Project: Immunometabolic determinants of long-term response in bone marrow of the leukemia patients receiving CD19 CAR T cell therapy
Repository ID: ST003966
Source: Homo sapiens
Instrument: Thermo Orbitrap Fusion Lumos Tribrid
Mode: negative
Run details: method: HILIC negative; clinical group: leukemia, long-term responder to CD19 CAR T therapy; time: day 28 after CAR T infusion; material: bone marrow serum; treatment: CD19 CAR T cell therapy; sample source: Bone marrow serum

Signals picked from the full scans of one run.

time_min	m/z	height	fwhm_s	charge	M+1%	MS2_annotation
1.01	447.3484	2.1e7	3	1	28	C28H47O4-
1.01	163.1129	2.1e7	2	1	10
1.01	398.0630	1.6e7	2	-	-
1.01	575.4685	1.5e7	3	1	35
1.01	449.3640	1.4e7	3	1	24
1.01	573.4531	1.2e7	3	1	39
1.01	493.3902	9.2e6	3	1	31
1.01	93.0346	8.5e6	2	-	-
1.01	473.3639	8.0e6	3	1	31
1.01	521.4214	7.9e6	3	1	32
1.01	475.3795	5.3e6	2	1	32
1.01	277.0908	4.5e6	2	-	-
1.01	411.3483	4.4e6	2	-	-
1.01	433.3328	3.4e6	3	1	30
1.01	477.3950	3.3e6	3	-	-
1.01	269.2122	3.1e6	4	-	-
1.01	547.4372	2.7e6	3	1	39
1.01	205.0870	2.4e6	3	-	-
1.01	92.0266	2.3e6	2	-	-
1.01	515.4108	2.3e6	2	-	-
1.01	237.0340	2.0e6	2	-	-
1.01	136.0165	2.0e6	2	-	-
1.01	499.3797	1.6e6	3	-	-
1.01	108.0216	1.4e6	2	-	-
1.01	571.4373	1.3e6	3	-	-
1.02	297.2436	1.4e7	4	1	18
1.02	425.3642	1.1e7	2	1	30
1.02	299.2593	5.9e6	3	1	16
1.02	439.3433	5.0e6	3	-	-
1.02	423.3484	3.7e6	3	1	28
1.02	435.3484	3.0e6	5	1	32
1.02	471.3483	1.4e6	3	-	-
1.02	409.3329	1.3e6	3	-	-
1.02	459.3488	1.3e6	2	-	-
1.03	593.4793	4.1e7	2	1	37	C36H65O6-
1.03	595.4948	3.5e7	3	1	35
1.03	445.3328	3.5e7	2	1	28	C28H45O4-
1.03	539.4320	1.8e7	2	1	33	C32H59O6-
1.03	467.3745	1.7e7	2	1	31	C28H51O5-
1.03	359.2077	1.4e7	2	1	24	C18H31O7-
